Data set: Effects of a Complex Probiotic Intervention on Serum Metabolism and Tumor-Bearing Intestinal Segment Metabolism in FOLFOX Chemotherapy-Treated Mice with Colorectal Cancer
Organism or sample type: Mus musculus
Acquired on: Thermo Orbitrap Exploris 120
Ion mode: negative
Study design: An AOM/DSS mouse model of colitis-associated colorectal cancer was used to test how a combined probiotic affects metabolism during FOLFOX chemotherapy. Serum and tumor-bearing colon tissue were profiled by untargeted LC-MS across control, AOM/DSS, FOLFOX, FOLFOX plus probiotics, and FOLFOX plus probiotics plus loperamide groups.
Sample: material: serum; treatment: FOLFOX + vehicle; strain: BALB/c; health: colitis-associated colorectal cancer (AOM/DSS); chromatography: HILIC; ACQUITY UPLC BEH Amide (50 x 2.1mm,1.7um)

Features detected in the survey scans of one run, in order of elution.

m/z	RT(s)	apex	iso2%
136.862	168	6.9e4	-
459.294	168	6.6e4	-
186.076	168	6.4e4	-
267.071	168	6.4e4	-
153.016	168	5.8e4	-
478.983	168	5.4e4	-
141.004	168	5.2e4	-
102.019	168	5.1e4	-
140.035	168	5.1e4	-
249.024	168	5.0e4	-
335.108	168	5.0e4	-
103.028	168	5.0e4	-
121.038	168	4.9e4	-
305.022	168	4.8e4	-
313.076	168	4.6e4	-
422.113	168	4.1e4	-
314.979	168	4.1e4	-
264.071	168	3.9e4	-
306.250	168	3.5e4	-
306.031	169	4.1e5	-
260.076	169	2.3e5	-
147.065	169	1.8e5	-
307.083	169	1.7e5	-
388.034	169	1.3e5	-
452.080	169	1.1e5	-
87.045	169	1.0e5	-
229.007	169	9.9e4	-
86.024	169	8.5e4	-
100.040	169	8.2e4	-
374.990	169	7.0e4	-
366.137	169	6.9e4	-
297.081	169	6.0e4	-
335.078	169	5.0e4	-
226.985	169	4.9e4	-
352.123	169	4.5e4	-
390.293	169	4.1e4	-
302.018	169	3.1e4	-
235.117	170	2.0e5	-
134.865	170	1.0e5	-
402.087	170	8.0e4	-
367.080	170	2.1e5	-
179.107	170	2.0e5	-
150.039	170	1.9e5	-
281.066	170	1.6e5	-
155.045	170	1.6e5	-
82.954	170	1.5e5	-
367.143	170	1.3e5	-
223.096	170	1.3e5	-
235.972	170	1.3e5	-
202.025	170	1.2e5	-
157.025	170	8.7e4	-
91.776	170	4.7e4	-
79.957	171	1.3e6	-
215.102	171	7.8e5	-
225.087	171	2.4e5	-
116.071	171	1.7e5	-
132.867	171	1.5e5	-
395.098	171	1.3e5	-
539.000	171	9.6e4	-
307.045	171	8.8e4	-
306.085	171	7.4e4	-
664.013	171	7.0e4	-
460.140	171	7.0e4	-
137.035	172	1.5e6	-
423.129	172	1.3e6	-
422.133	172	3.6e5	-
278.980	172	3.2e5	-
912.044	172	2.3e5	-
93.045	172	2.0e5	-
379.067	172	1.9e5	-
217.070	172	1.6e5	-
254.219	172	1.2e5	-
267.231	172	1.0e5	-
956.574	172	9.0e4	-
285.269	172	8.5e4	-
1143.599	172	8.5e4	-
271.227	172	5.4e4	-
297.278	172	5.1e4	-
1124.118	172	1.5e6	51
125.006	172	1.3e6	-
936.598	172	8.3e5	-
1061.611	172	7.3e5	-
811.584	172	6.3e5	-
1124.620	172	5.2e5	-
360.095	172	5.0e5	-
874.592	172	5.0e5	-
253.107	172	4.4e5	-
374.034	172	4.2e5	-
1186.626	172	4.0e5	-
999.605	172	3.9e5	-
1188.623	172	3.8e5	-
1063.610	172	3.3e5	-
1187.127	172	2.6e5	-
1064.110	172	1.7e5	-
1198.616	172	1.6e5	-
947.589	172	1.5e5	-
1135.108	172	1.4e5	-
83.231	172	1.3e5	-
381.083	172	1.3e5	-
1080.590	172	1.1e5	-
1136.612	172	1.1e5	-
106.980	172	1.0e5	-
331.011	172	9.9e4	-
1199.119	172	7.7e4	-
152.001	172	6.7e4	-
469.098	172	5.5e4	-
281.995	173	6.1e5	-
125.004	173	5.7e5	-
387.106	173	3.9e5	-
199.071	173	2.9e5	-
1136.107	173	2.3e5	-
1072.604	173	1.7e5	-
474.108	173	1.4e5	-
1011.095	173	1.4e5	-
266.017	173	1.3e5	-
81.953	173	1.3e5	-
1074.101	173	1.2e5	-
1019.082	173	1.1e5	-
1073.106	173	1.0e5	-
280.989	173	7.2e4	-
188.055	173	6.4e4	-
128.007	173	6.2e4	-
303.231	174	1.0e6	-
521.031	174	5.4e5	-
286.059	174	4.9e5	-
771.058	174	3.9e5	-
646.045	174	3.6e5	-
787.029	174	3.0e5	-
662.016	174	3.0e5	-
346.988	174	3.0e5	-
357.109	174	2.9e5	-
211.038	174	2.9e5	-
338.010	174	2.2e5	-
166.028	174	2.0e5	-
180.999	174	1.8e5	-
305.247	174	1.5e5	-
127.022	174	1.5e5	-
133.014	174	1.0e5	-
163.024	174	9.4e4	-
648.040	174	9.3e4	-
329.247	174	6.8e4	-
278.219	174	6.5e4	-
242.076	174	6.4e4	-
166.017	174	6.3e4	-
80.965	174	6.2e4	-
301.216	174	4.9e4	-
131.034	174	2.0e6	-
149.045	174	1.6e6	-
181.028	174	1.1e6	-
87.008	174	9.6e5	-
492.118	174	7.9e5	-
332.078	174	7.4e5	-
555.152	174	5.0e5	-
191.019	174	4.7e5	-
411.981	174	3.8e5	-
537.004	174	3.5e5	-
169.061	174	3.4e5	-
227.128	174	3.3e5	-
73.029	174	3.3e5	-
554.156	174	2.8e5	-
543.014	174	2.7e5	-
129.019	174	2.5e5	-
491.122	174	2.0e5	-
809.012	174	1.9e5	-
172.061	174	1.9e5	-
396.004	174	1.8e5	-
349.123	174	1.7e5	-
97.029	174	1.7e5	-
115.039	174	1.7e5	-
116.928	174	1.6e5	-
75.008	174	1.6e5	-
173.081	174	1.5e5	-
183.138	174	1.5e5	-
173.056	174	1.4e5	-
793.040	174	1.2e5	-
195.050	174	1.1e5	-
190.071	174	1.1e5	-
333.056	174	1.1e5	-
99.045	174	1.0e5	-
284.043	174	9.8e4	-
523.027	174	9.4e4	-
94.980	174	9.1e4	-
245.058	174	8.7e4	-
162.022	174	8.0e4	-
210.016	174	7.6e4	-
194.012	174	5.7e4	-
426.127	174	5.3e4	-
424.113	174	5.0e4	-
331.263	174	4.7e4	-
347.083	175	2.2e6	-
326.107	175	8.9e5	-
546.170	175	8.1e5	-
286.976	175	7.7e5	-
95.013	175	6.9e5	-
125.024	175	4.8e5	-
221.065	175	4.5e5	-
139.025	175	4.5e5	-
206.009	175	4.3e5	-
83.013	175	3.7e5	-
359.118	175	3.2e5	-
